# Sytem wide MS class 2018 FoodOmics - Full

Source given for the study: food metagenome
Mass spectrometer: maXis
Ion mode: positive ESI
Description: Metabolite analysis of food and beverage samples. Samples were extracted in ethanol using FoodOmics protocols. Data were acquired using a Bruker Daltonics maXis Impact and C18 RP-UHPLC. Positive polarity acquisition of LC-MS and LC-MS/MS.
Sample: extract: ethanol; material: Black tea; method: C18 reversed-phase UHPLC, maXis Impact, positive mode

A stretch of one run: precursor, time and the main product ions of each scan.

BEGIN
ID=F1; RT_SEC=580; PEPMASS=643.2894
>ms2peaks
643.289  1.00
END

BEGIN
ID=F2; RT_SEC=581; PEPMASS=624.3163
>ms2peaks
540.007  0.08
561.287  0.25
562.288  0.12
593.275  0.04
621.308  1.00
622.029  0.76
622.311  0.51
END

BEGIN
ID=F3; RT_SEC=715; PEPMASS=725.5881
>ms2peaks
317.208  1.00
318.211  0.23
685.441  0.12
725.586  0.99
END

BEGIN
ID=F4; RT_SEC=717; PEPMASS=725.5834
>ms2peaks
295.898  0.04
317.209  0.76
317.880  0.03
318.210  0.15
368.949  0.04
685.433  0.07
725.585  1.00
END

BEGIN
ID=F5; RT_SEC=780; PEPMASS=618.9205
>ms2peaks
368.956  0.22
415.978  0.22
475.987  0.40
477.990  0.23
540.006  1.00
558.015  0.54
615.570  0.25
616.596  0.40
END

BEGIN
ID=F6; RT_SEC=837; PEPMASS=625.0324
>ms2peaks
477.989  0.04
540.005  0.11
558.016  0.04
622.029  1.00
623.032  0.18
END

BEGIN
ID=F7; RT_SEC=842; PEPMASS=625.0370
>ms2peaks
477.991  0.04
540.009  0.11
622.032  1.00
623.035  0.18
END
